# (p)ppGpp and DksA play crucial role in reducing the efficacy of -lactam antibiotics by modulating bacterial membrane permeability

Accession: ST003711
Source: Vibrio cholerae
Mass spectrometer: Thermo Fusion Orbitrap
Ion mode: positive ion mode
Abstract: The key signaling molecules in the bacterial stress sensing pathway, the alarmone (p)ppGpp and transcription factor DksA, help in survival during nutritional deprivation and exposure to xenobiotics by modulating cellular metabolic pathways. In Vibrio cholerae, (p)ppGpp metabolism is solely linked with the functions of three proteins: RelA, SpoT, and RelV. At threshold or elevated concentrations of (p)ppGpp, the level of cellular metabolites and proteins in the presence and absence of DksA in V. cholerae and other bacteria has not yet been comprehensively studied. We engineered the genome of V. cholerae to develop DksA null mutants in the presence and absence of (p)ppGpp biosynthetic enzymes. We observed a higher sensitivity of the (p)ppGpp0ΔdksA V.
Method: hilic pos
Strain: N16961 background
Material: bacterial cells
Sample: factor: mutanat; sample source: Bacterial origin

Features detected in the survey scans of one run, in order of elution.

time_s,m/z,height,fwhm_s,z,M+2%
237,154.0836,8.9e3,16,-,-
237,290.0861,7.2e3,19,-,-
237,203.0855,6.4e3,60,-,-
237,156.0516,6.3e3,18,-,-
237,215.8448,5.5e3,53,-,-
237,899.4344,5.4e3,37,-,-
237,379.9926,5.0e3,14,-,-
239,114.8940,3.7e4,58,-,-
239,367.2381,2.6e4,152,-,-
239,819.7110,1.2e4,46,-,-
239,243.1829,1.0e4,7,-,-
239,857.5756,9.0e3,39,-,-
239,511.5750,8.4e3,48,-,-
239,402.8321,6.7e3,27,-,-
239,274.1761,6.6e3,11,-,-
239,329.1726,5.6e3,34,-,-
239,300.2016,5.0e3,48,-,-
241,186.8283,2.2e4,44,-,-
241,96.9219,1.5e4,62,-,-
241,188.8252,1.4e4,55,-,-
241,838.6435,1.3e4,41,-,-
241,775.8553,1.1e4,43,-,-
241,532.3965,9.6e3,23,-,-
241,170.8543,9.3e3,51,-,-
241,887.4548,8.5e3,37,-,-
241,908.3838,8.2e3,28,-,-
241,381.2174,7.5e3,85,-,-
241,419.6712,7.3e3,51,-,-
241,883.4603,6.9e3,32,-,-
241,269.1075,6.9e3,18,-,-
241,282.2792,5.8e3,58,-,-
241,99.0806,5.2e3,69,-,-
241,205.0859,5.1e3,76,-,-
241,905.4262,5.0e3,32,-,-
243,262.7580,4.2e4,57,-,-
243,121.0860,4.1e4,184,-,-
243,260.1605,3.5e4,23,1,-
243,395.1425,1.6e4,7,-,-
243,536.1656,1.5e4,170,-,-
243,843.5988,1.1e4,34,-,-
243,859.5728,1.1e4,39,-,-
243,903.4288,8.5e3,35,-,-
243,885.4574,8.2e3,30,-,-
243,927.3162,7.7e3,28,-,-
243,436.2543,7.1e3,99,-,-
243,170.0964,6.9e3,90,-,-
243,792.7904,6.7e3,39,-,-
243,100.1122,6.0e3,92,-,-
243,238.9929,5.7e3,30,-,-
243,220.9016,5.3e3,60,-,-
243,904.3897,5.2e3,25,-,-
243,780.8107,4.5e3,30,-,-
244,300.1377,3.2e4,32,1,-
244,123.0792,2.9e4,242,-,-
244,318.7195,1.9e4,55,-,-
244,392.6521,1.6e4,51,-,-
244,378.6754,1.0e4,48,-,-
244,276.2536,9.9e3,25,-,-
244,439.6398,8.3e3,44,-,-
244,248.7815,8.2e3,50,-,-
244,862.5311,7.4e3,37,-,-
244,207.0798,6.8e3,7,-,-
244,847.5933,6.8e3,35,-,-
244,922.3610,6.3e3,32,-,-
244,929.3132,5.4e3,30,-,-
244,192.1747,5.0e3,23,-,-
244,189.8900,4.9e3,27,-,-
246,88.0758,3.0e4,294,-,-
246,353.2224,2.5e4,161,-,-
246,121.0397,2.0e4,9,-,-
246,322.7140,1.8e4,51,-,-
246,320.2877,1.0e4,92,-,-
246,882.4995,9.9e3,34,-,-
246,866.5253,8.8e3,39,-,-
246,280.0331,8.7e3,18,-,-
246,368.2415,7.6e3,159,-,-
246,664.4575,7.5e3,127,-,-
246,819.3629,5.9e3,34,-,-
246,493.6038,5.9e3,25,-,-
246,924.3583,5.9e3,28,-,-
246,538.1626,5.4e3,27,-,-
246,158.0965,5.3e3,64,-,-
246,890.4127,5.2e3,25,-,-
246,131.0816,4.9e3,18,-,-
246,931.3099,4.8e3,9,-,-
246,404.8294,4.7e3,27,-,-
248,305.2687,1.9e4,284,1,-
248,254.9668,1.6e4,35,-,-
248,681.4836,1.5e4,80,-,-
248,861.5700,1.1e4,37,-,-
248,534.2911,1.1e4,152,-,-
248,822.6693,1.1e4,37,-,-
248,824.6666,9.7e3,37,-,-
248,564.3381,9.4e3,74,-,-
248,203.0811,9.1e3,99,-,-
248,140.0473,8.9e3,7,-,-
248,841.6017,8.5e3,37,-,-
248,863.5672,8.3e3,39,-,-
248,260.0878,7.7e3,18,-,-
248,495.6010,7.6e3,50,-,-
